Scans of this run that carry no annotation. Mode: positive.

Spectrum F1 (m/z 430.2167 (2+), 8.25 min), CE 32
mz        I
86.0965   49
110.0724  7
136.0754  4
165.0556  5
171.1128  5
182.0816  8
185.0953  5
354.6666  5
364.1478  5
364.6525  4
373.6742  8
386.2254  4
412.1214  6
430.2167  100
611.2707  6
724.3399  6
837.4528  20
838.4394  8

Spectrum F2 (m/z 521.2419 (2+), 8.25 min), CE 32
mz        I
86.0960   7
100.0752  15
110.0711  10
120.0809  100
169.1334  28
170.1369  8
320.6430  10
342.6358  9
369.1678  11
411.7119  9
503.2802  7
526.2285  8
612.2847  10
640.2803  59
641.2835  10
684.2728  19
822.4069  8
850.4207  19

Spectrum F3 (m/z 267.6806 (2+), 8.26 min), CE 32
mz        I
81.0707   9
84.0808   23
120.0809  99
136.0622  14
170.1261  9
191.1517  15
200.1545  13
226.6682  25
227.1672  11
235.6721  100
236.1749  24
237.6503  7
244.6755  7
249.1032  8
258.6763  36
259.1775  11
316.2322  9
399.3007  13

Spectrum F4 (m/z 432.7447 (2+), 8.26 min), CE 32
mz        I
84.0447   11
84.0810   15
86.0966   13
87.0557   8
101.0710  21
120.0811  39
129.1024  51
162.0915  12
196.1444  9
207.1128  100
208.1166  8
235.1082  19
240.1345  18
260.1977  15
389.2358  10
502.3233  9
613.3570  10
630.3842  15

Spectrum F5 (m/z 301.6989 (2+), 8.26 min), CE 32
mz        I
83.0609   4
84.0807   3
93.0446   3
110.0715  79
111.0755  3
156.0765  6
256.1871  4
278.6975  5
292.6949  5
293.1960  3
301.6993  100
336.2555  7
419.3294  7
420.3120  18
421.3203  4
465.3328  31
466.3369  7

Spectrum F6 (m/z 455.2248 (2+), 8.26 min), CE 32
mz        I
84.0445   100
86.0965   65
101.0711  53
129.0656  24
132.1021  55
136.0872  57
164.0820  81
197.1287  28
242.1504  23
243.1341  43
249.1708  22
277.1661  43
316.6428  25
334.1645  21
391.2096  19
460.2316  25
478.2402  19
606.3047  19

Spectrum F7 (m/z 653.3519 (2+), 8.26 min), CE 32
mz        I
102.0550  3
110.0714  4
350.2337  6
402.2305  2
419.2536  4
501.3016  2
518.3232  11
519.3228  2
532.2735  5
546.3179  2
588.8298  4
589.3302  2
644.3442  3
644.8434  4
645.3685  2
653.3508  100
760.3870  3
774.4301  4

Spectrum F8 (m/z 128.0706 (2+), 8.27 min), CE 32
mz        I
51.9404   4
55.0548   6
57.0453   11
70.0652   5
82.0652   89
84.0446   4
84.0808   3
86.0600   7
96.9378   8
97.0044   6
100.0757  23
110.0599  4
113.0192  22
114.9480  4
115.0147  100
128.0710  78
132.9594  7
133.0257  8

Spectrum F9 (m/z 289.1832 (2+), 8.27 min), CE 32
mz        I
84.0809   67
87.0555   27
200.1555  17
210.1381  20
218.6533  27
219.1486  23
227.6569  48
235.6730  49
236.6632  17
244.6784  17
248.6631  17
271.1662  32
279.6758  24
280.1705  34
280.6730  23
289.1871  100
417.3115  19
463.3164  28

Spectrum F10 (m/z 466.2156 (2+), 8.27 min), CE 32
mz        I
86.0958   5
95.0606   14
110.0716  13
133.0612  6
136.0872  48
159.0760  7
164.0819  32
185.0555  9
249.1708  6
277.1655  9
378.6705  5
387.6810  13
444.2214  100
444.7223  35
448.2565  25
498.1931  10
611.2761  24
724.3597  10

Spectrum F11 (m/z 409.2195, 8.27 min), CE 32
mz        I
84.0441   1
86.0964   3
128.0344  1
391.2119  3
409.2201  100

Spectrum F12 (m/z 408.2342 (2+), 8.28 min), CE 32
mz        I
81.0695   11
82.0287   14
84.0444   21
86.0965   77
100.0386  8
101.0710  12
110.0715  15
128.0343  100
132.1010  23
169.1021  8
225.1658  8
245.1867  9
286.1491  7
299.1942  9
372.2111  18
376.2409  9
390.2281  53
571.2705  11

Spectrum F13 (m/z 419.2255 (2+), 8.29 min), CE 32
mz        I
86.0964   100
100.9292  7
104.7746  6
110.0730  9
110.7035  9
129.1026  16
132.1012  9
160.0352  33
161.0385  13
171.1138  7
575.8500  8
607.5020  9
724.3650  14
743.0323  8

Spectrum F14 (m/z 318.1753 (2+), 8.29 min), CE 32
mz        I
107.0492  48
110.0714  39
136.0749  9
156.0770  10
256.1406  6
272.1682  9
277.1625  22
277.6661  7
286.1675  100
286.6690  34
288.1511  8
295.1723  52
295.6744  17
300.1633  13
300.6639  6
309.1702  66
309.6715  24
318.1729  53

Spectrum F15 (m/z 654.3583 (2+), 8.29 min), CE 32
mz        I
102.0551  3
110.0715  7
112.0876  3
115.0869  2
201.1240  5
352.2486  8
404.2422  3
421.2697  4
503.3092  3
520.3376  11
521.3456  3
532.2725  5
589.8361  4
645.3491  4
645.8505  4
654.3580  100
760.3839  4
776.4414  5

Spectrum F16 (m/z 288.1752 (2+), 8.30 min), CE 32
mz        I
60.0810   8
84.0810   100
85.0288   37
85.0649   7
86.0318   21
87.0333   13
110.0725  7
224.6379  7
229.1330  14
232.1313  6
279.1707  50
279.6694  13
314.2110  14
332.2214  14
411.2296  7
428.2527  8
429.2425  9
447.2461  16

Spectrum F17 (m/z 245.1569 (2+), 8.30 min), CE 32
mz        I
70.0652   70
84.0441   42
113.0349  86
120.0806  53
154.0748  22
180.1064  21
183.9127  99
187.1145  35
199.9428  32
213.9590  38
214.1546  21
217.9536  52
218.8681  47
220.8850  42
231.0463  25
231.9692  31
236.1531  100
236.6518  29

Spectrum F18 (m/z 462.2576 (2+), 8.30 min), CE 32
mz        I
84.0447   97
84.0806   41
86.0961   48
101.0712  22
110.0714  45
132.1016  36
247.1424  17
262.1630  35
335.2337  20
373.1953  29
400.2436  30
416.2505  20
417.2841  100
418.2523  19
421.2665  40
430.0918  63
444.2534  42
664.3394  28

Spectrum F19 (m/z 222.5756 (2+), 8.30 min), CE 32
mz        I
84.0444   12
207.0314  7
215.5685  4
225.0429  100
227.0218  10

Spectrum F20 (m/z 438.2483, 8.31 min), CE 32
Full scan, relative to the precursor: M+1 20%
mz        I
72.0812   6
81.0702   8
88.0392   7
93.0697   5
112.0394  17
116.0343  58
119.0854  5
132.0656  6
158.0449  62
159.1166  6
201.1244  5
225.1641  5
243.1743  5
261.1856  5
393.2821  22
402.2272  10
420.2376  38
438.2427  100

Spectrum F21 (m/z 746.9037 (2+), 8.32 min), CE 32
mz        I
110.0716  35
116.0705  17
120.0813  15
129.1022  38
147.0773  7
186.1242  7
201.1230  12
207.1135  19
213.1602  7
223.1455  18
241.1554  8
363.1657  7
614.9764  9
732.7263  17
746.9045  100
921.9648  38
922.4301  7
978.5228  7

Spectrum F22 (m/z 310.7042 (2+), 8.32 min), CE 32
mz        I
70.0652   11
81.0699   9
86.0966   7
130.0497  12
136.0764  32
147.0768  28
189.6300  5
208.8843  7
245.6558  10
278.6982  7
279.7004  6
292.6948  28
293.1956  10
296.9182  10
301.6994  84
302.2013  32
302.7057  7
310.7050  100

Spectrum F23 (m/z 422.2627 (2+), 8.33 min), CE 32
mz        I
70.0648   6
81.0692   3
84.0801   4
86.0964   12
96.0440   7
110.0710  3
114.0544  3
116.0701  2
120.0808  4
129.1019  9
142.0502  30
159.1151  3
215.1392  4
225.1598  3
376.2495  2
386.2337  4
404.2432  18
422.2590  100

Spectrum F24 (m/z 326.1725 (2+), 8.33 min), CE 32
mz        I
79.0540   5
81.0701   7
93.0705   7
98.9842   8
107.0492  22
110.0712  31
121.0636  5
156.0776  30
186.0710  100
186.5734  14
285.6277  7
290.1857  5
292.6929  8
301.7008  16
308.1486  6
317.1633  15
345.1551  17
473.2055  5

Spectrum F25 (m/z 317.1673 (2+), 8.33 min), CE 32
mz        I
81.0702   19
91.0544   12
95.0861   11
101.8765  9
107.0498  35
110.0717  49
119.0502  14
136.0753  91
145.1010  13
156.0783  26
186.0709  68
299.2014  44
308.1610  48
308.6605  16
335.1158  100
353.1228  19
406.2444  16
434.2415  21

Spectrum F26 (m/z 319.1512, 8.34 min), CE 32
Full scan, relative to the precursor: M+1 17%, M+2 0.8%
mz        I
301.1394  2
319.1517  100

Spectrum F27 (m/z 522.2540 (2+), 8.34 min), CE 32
mz        I
88.0393   15
113.0711  17
157.0612  17
183.1128  17
201.1234  28
211.1076  19
212.1396  47
229.1184  21
239.1034  27
240.1350  33
256.1285  69
284.1237  40
433.2039  16
532.2727  55
661.3154  85
662.3190  19
760.3846  100
761.3871  28

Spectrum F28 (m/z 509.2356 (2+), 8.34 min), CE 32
mz        I
84.0444   28
86.0967   29
112.0873  26
140.0346  25
154.0502  21
159.0921  42
188.0707  100
205.0976  52
213.0869  23
241.0818  41
474.2790  30
478.2332  21
478.7291  69
479.2296  27
603.3256  91
604.3278  22
732.3680  75
733.3719  22

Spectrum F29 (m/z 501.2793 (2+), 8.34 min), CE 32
mz        I
72.0809   100
84.0443   10
86.0965   33
90.0552   9
101.0706  7
102.0547  8
113.0712  8
185.1646  11
189.1237  12
212.1409  19
213.1547  7
240.1374  9
478.7257  7
501.2741  14
662.3084  7
700.3406  10
761.3868  15
813.4374  9

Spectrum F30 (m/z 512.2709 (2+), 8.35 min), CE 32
mz        I
72.0808   100
86.0964   42
110.0712  12
111.0548  9
128.0812  9
185.1649  40
212.1396  26
213.1608  15
240.1347  25
256.1290  19
284.1228  20
383.1910  11
494.2502  10
512.2646  92
683.3176  15
722.3341  12
811.3761  28
835.4156  17

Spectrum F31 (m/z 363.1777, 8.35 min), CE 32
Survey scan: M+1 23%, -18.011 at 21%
mz        I
56.9651   1
84.0806   1
110.0720  1
301.1794  1
311.7834  1
327.1545  1
338.2277  2
345.1622  8
363.1779  100

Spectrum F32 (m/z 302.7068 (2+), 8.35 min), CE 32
mz        I
69.0697   4
70.0652   6
81.0694   3
84.0809   6
86.0959   8
112.0875  4
174.1254  4
223.6611  7
228.1540  3
246.6623  5
253.6697  5
270.7000  7
279.7043  39
280.2069  13
293.1904  10
293.6983  12
294.2007  3
302.7066  100

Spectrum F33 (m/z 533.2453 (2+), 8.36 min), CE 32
mz        I
86.0965   3
212.1395  9
240.1339  5
382.2064  3
446.7286  15
447.2299  6
489.7280  4
490.2304  3
511.2500  100
511.7500  44
533.2477  27

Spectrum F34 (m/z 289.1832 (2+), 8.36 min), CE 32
mz        I
81.0699   7
95.0857   8
117.0701  9
131.0855  17
143.0856  8
145.1012  15
169.1014  13
171.1171  15
185.1312  11
211.1494  11
213.1267  10
225.1649  15
229.1607  10
231.1379  23
243.1764  15
253.1592  15
271.1690  76
289.1799  100

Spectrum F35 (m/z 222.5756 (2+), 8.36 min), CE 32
mz        I
84.0444   11
207.0321  7
215.5681  4
225.0429  100
227.0217  11

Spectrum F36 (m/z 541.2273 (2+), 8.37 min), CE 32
mz        I
290.1427  8
338.6530  20
351.1638  8
359.6675  8
360.1732  67
360.6734  21
381.1855  53
381.6844  16
390.1915  13
445.7075  9
446.2053  8
454.7108  23
497.7089  8
510.2295  14
510.7259  11
519.2327  100
519.7325  46
541.2211  59

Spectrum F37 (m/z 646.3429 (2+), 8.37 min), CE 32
mz        I
102.0550  3
112.0868  3
115.0868  3
239.1505  5
259.0922  3
350.2330  9
402.2288  3
403.2310  4
419.2554  6
501.2953  3
518.3223  13
532.2726  22
533.2721  3
637.3372  4
637.8345  3
646.3436  100
760.4125  16
761.4135  5

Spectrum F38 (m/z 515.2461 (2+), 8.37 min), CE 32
mz        I
72.0809   100
87.0554   10
152.0707  11
157.0610  12
187.1077  15
212.1399  22
239.1029  17
239.1520  13
240.1355  14
256.1284  44
284.1241  24
463.2162  11
532.2731  62
533.2755  11
647.3001  47
648.3021  10
746.3693  47
747.3700  13

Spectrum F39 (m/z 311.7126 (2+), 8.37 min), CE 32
mz        I
70.0653   5
86.0963   7
214.1584  3
246.6613  5
253.6685  3
270.7002  7
279.7041  32
280.2050  10
293.6973  30
294.2006  5
299.0624  5
302.7058  100
303.2075  28
303.7098  4
311.7096  9

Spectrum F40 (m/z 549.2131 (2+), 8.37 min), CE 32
mz        I
84.0443   21
110.0718  36
111.0554  21
128.0818  19
181.0974  45
197.1288  22
212.1399  24
332.1292  26
359.6525  23
433.2026  28
445.6935  18
497.1952  27
497.6999  78
498.2004  31
518.2130  24
526.7222  29
527.2197  100
527.7205  44

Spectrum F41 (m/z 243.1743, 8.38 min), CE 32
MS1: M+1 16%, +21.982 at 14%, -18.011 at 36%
mz        I
81.0698   4
95.0860   5
110.0719  5
117.0701  17
129.0697  5
131.0860  13
143.0859  15
145.1013  15
155.0859  5
157.1017  5
159.1175  5
161.0962  6
169.1015  13
183.1172  13
185.1326  31
197.1334  4
225.1645  24
243.1762  100

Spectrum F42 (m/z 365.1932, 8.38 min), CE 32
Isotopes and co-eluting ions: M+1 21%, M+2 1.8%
mz        I
347.1817  5
365.1934  100

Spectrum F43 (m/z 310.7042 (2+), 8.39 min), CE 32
mz        I
69.0696   4
70.0656   3
86.0966   5
236.6499  8
245.6539  6
278.6967  4
292.6940  54
293.1966  19
301.6992  100
302.2005  33
310.7052  8

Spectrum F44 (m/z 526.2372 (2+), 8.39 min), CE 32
mz        I
212.1384  6
240.1348  4
404.2253  3
439.7205  11
440.2221  4
476.2109  5
482.7214  3
504.2421  100
504.7421  38
526.2371  23
532.2746  8

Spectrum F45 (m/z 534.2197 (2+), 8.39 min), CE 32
mz        I
212.1396  10
331.6454  10
352.6572  7
353.1656  37
353.6671  10
374.1771  30
374.6766  10
383.1816  9
438.6988  8
447.7041  15
448.2029  7
490.7051  6
503.2210  10
503.7181  8
511.7528  27
512.2263  100
512.7263  38
534.2155  37

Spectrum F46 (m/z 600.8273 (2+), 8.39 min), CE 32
mz        I
84.0809   22
86.0965   25
112.1122  10
128.0707  13
129.1024  54
130.0500  7
147.0766  11
155.1184  7
186.1237  14
234.1085  12
241.1554  20
269.1497  17
397.2443  7
419.2263  8
510.3306  9
578.8331  100
579.3327  51
647.3353  8

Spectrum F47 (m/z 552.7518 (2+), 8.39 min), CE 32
mz        I
84.0446   27
86.0965   32
112.0872  25
141.0658  27
159.0925  31
188.0708  100
200.1031  21
205.0976  59
228.0983  40
244.0934  25
474.2838  23
507.2392  36
521.7509  38
522.2457  68
522.7452  23
603.3254  72
732.3700  44
833.4148  47

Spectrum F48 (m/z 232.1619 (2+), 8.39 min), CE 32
mz        I
81.0702   8
84.0809   34
85.0282   13
93.0700   12
167.1124  9
174.1207  17
183.9131  7
191.1496  7
192.1579  12
193.1279  20
200.1548  9
209.1608  7
214.1515  100
214.6529  25
223.1565  35
223.6579  9
335.2341  9
403.2931  13

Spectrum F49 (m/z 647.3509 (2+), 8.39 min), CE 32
mz        I
112.0870  12
115.0867  13
187.1080  31
215.1023  8
239.1502  19
241.1300  11
259.0927  11
287.1349  9
352.2473  19
403.2298  14
404.2430  8
416.1772  17
421.2683  9
520.3383  25
532.2730  100
533.2725  8
762.4287  29
763.4317  9

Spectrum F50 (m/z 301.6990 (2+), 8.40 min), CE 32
mz        I
69.0699   6
70.0652   6
84.0803   7
86.0965   5
99.0805   3
110.0711  4
189.6303  4
213.6482  3
236.6508  8
240.1630  3
245.6552  5
252.6607  3
266.6602  3
269.6903  3
278.6958  5
292.6935  46
293.1911  14
301.6991  100

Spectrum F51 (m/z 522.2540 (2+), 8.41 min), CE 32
mz        I
110.0721  12
113.0714  12
157.0618  17
183.1137  13
201.1246  20
212.1400  32
229.1193  12
239.1031  22
240.1366  30
256.1287  57
284.1245  37
416.1763  14
433.2007  18
532.2739  53
661.3186  78
662.3138  18
760.3812  100
761.3798  29

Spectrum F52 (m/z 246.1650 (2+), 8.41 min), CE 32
mz        I
70.0653   18
87.0794   8
112.0870  10
114.1029  21
175.1179  9
183.9124  18
201.1657  8
206.1602  9
207.1324  18
208.1395  19
214.1570  21
215.1651  26
223.1622  27
228.1547  40
228.6555  11
237.1602  100
237.6615  27
246.1681  11

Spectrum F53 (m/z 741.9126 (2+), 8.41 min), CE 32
mz        I
129.0667  3
129.1024  40
130.0502  6
147.0767  10
186.1236  4
195.1134  3
197.1290  5
216.0984  5
240.1342  10
260.1601  5
577.3341  6
595.3447  9
660.3669  5
694.4153  6
741.9157  100
789.4075  4
823.4520  3
888.4755  4

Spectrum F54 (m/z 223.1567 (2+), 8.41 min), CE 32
mz        I
84.0446   6
207.0322  8
209.0114  3
214.1519  7
225.0431  100
227.0221  10

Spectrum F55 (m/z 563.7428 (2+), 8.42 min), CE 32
mz        I
84.0451   10
84.0809   5
86.0967   19
110.0718  23
129.1023  7
147.0772  6
188.0708  5
201.1234  6
223.0824  18
433.7010  17
448.7054  6
526.7421  63
527.2444  28
541.7484  100
542.2489  43
545.2975  19
546.2885  14
719.3391  6

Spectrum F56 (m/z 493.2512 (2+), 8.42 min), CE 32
mz        I
70.0650   18
72.0810   100
84.0805   18
88.0391   16
110.0719  30
113.0709  24
114.1027  37
211.1087  14
212.1395  67
240.1345  32
389.2911  32
448.3348  48
449.3375  25
483.7888  14
532.2709  56
533.2748  16
647.3015  43
746.3717  47

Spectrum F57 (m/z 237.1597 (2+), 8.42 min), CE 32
mz        I
70.0652   11
73.0469   10
107.0528  10
114.1027  13
175.1181  7
204.9632  7
206.1575  7
207.0262  8
207.0702  19
208.1400  8
214.1582  12
215.1638  6
222.9753  11
223.0634  100
223.1631  10
228.1543  37
228.6554  12
237.1559  53

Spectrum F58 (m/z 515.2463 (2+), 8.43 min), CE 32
mz        I
72.0809   100
152.0709  11
187.1076  13
212.1404  20
239.1027  16
239.1512  13
256.1291  41
284.1222  24
433.2078  12
463.2180  13
496.2706  13
497.2707  16
532.2717  71
533.2700  12
647.2988  56
648.3062  11
746.3693  62
747.3683  13

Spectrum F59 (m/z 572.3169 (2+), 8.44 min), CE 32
mz        I
84.0444   10
86.0967   26
87.0556   11
101.0710  12
110.0716  24
133.0610  100
185.1648  11
215.1027  8
231.0971  8
232.1296  33
496.2941  10
540.2899  11
549.8181  19
550.3234  9
550.8270  8
554.2983  8
813.4267  12
912.4885  8

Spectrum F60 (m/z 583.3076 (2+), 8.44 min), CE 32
mz        I
84.0446   7
86.0965   26
101.0711  8
110.0715  24
133.0611  10
185.1651  19
201.1234  8
213.1604  8
274.1889  12
352.2513  7
403.2307  22
404.2368  7
520.3387  9
525.2889  13
583.3054  100
762.4313  14
825.4088  8
953.4583  8

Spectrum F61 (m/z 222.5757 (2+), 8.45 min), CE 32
mz        I
84.0445   4
207.0325  7
225.0431  100
227.0221  9

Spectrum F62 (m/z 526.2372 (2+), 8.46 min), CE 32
mz        I
84.0438   7
84.0801   11
86.0951   5
110.0715  20
129.1009  5
136.0742  4
201.1214  4
212.1389  5
356.1857  4
373.1946  6
374.2026  17
439.7200  10
440.2161  4
504.2414  76
504.7414  32
508.2246  10
526.2402  100
532.2640  5

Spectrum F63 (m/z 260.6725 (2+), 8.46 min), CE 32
mz        I
71.0857   4
81.0702   3
84.0809   9
95.0855   4
99.0810   4
129.1021  5
185.9284  4
194.6155  13
200.1526  4
203.9373  4
213.9608  6
220.1533  5
228.6647  11
242.6608  7
251.6674  100
252.1689  29
260.6728  28
316.2289  4

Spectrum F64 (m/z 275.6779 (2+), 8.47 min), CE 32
mz        I
67.0542   13
81.0700   4
84.0809   51
130.0859  4
234.1491  13
235.1562  11
243.1551  11
257.1511  4
257.6653  4
260.8982  4
266.6719  39
267.1732  13
275.6781  100
403.2584  14
404.2514  7
421.2682  5
422.2569  8
533.3279  6

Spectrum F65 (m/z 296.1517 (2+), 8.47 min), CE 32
mz        I
84.0444   61
84.0809   9
130.0502  100
147.0771  9
200.1543  6
233.1595  9
255.6703  6
265.0227  6
281.0532  9
281.9131  10
283.0324  12
296.1519  31
299.0619  41
334.2399  15
417.3106  53
418.3138  15
462.3284  12
569.3223  16

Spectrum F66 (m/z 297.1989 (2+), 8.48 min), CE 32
mz        I
73.0474   3
84.0445   10
130.0502  10
242.6804  7
256.6794  3
265.0202  7
267.0011  4
274.6901  4
279.1730  3
281.0517  21
283.0312  24
299.0618  100
300.0620  8
418.3149  6

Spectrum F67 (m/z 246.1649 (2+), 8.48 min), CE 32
mz        I
55.9346   4
129.1016  6
157.0873  4
165.9016  6
167.9189  6
168.9248  8
183.9123  100
185.9278  16
186.9342  4
199.9436  38
201.9225  22
203.9394  18
213.9599  39
217.9545  52
228.1553  8
231.9685  21
237.1606  18
246.1660  10

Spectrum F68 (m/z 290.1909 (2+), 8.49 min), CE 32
mz        I
67.0543   4
84.0808   100
201.1618  5
249.6707  7
258.1826  10
258.6788  6
272.1802  4
281.1858  28
281.6858  11
290.1909  99
318.2436  10
336.2540  12
387.2652  15
388.2541  7
432.2854  16
433.2733  8
450.2961  6
451.2816  11

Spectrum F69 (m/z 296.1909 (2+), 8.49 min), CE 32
mz        I
84.0446   44
84.0806   7
130.0500  81
201.8651  7
233.1594  8
265.0175  7
273.6821  8
281.0520  19
281.9113  14
283.0296  19
287.6823  7
299.0619  100
334.2348  12
415.2973  7
417.3110  37
418.3117  14
462.3236  9
569.3044  9

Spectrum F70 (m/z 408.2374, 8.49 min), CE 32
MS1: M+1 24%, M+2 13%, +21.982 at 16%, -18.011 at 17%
mz        I
81.0702   2
83.0856   3
90.0138   2
93.0696   4
110.0703  3
111.0804  2
119.9669  2
280.1530  5
315.1981  2
333.2126  2
390.2246  4
408.2345  100

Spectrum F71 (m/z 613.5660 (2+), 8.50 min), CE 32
mz        I
86.0965   76
102.0551  24
110.0715  100
115.0506  26
129.1024  41
157.0614  25
202.0829  34
460.2841  50
470.2901  38
605.0599  26
605.3093  27
609.3140  55
609.5627  49
750.7280  72
751.0633  92
751.3962  32
783.0689  31
783.4021  24

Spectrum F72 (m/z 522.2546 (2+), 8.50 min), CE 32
mz        I
84.0810   21
86.0966   9
100.0756  38
110.0713  23
169.1337  100
170.1364  16
212.1419  7
256.1292  11
284.1268  7
294.1817  10
295.1854  10
335.2398  11
504.2890  9
516.2378  11
516.5742  8
532.2759  10
661.3223  15
760.3927  17

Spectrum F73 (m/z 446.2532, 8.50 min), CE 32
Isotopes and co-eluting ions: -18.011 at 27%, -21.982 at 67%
mz        I
90.9926   2
110.0707  4
154.0504  3
158.0952  2
191.0937  5
204.1017  16
221.1036  2
234.1122  7
260.1282  3
268.0680  3
276.1595  2
319.1764  3
322.0778  3
340.0878  2
411.1239  4
428.2527  5
429.1376  53
446.2569  100

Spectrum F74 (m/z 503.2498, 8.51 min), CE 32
mz        I
152.0569  100
153.0602  26
485.2493  7

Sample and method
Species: Homo sapiens
Acquired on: Thermo Q Exactive HF-X Orbitrap
Preparation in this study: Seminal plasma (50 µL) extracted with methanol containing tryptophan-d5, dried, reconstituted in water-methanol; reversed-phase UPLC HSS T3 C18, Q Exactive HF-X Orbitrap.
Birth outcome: Not-live birth
Material: seminal plasma
Clinical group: low semen quality
Sample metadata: seminal quality: LSQ
Data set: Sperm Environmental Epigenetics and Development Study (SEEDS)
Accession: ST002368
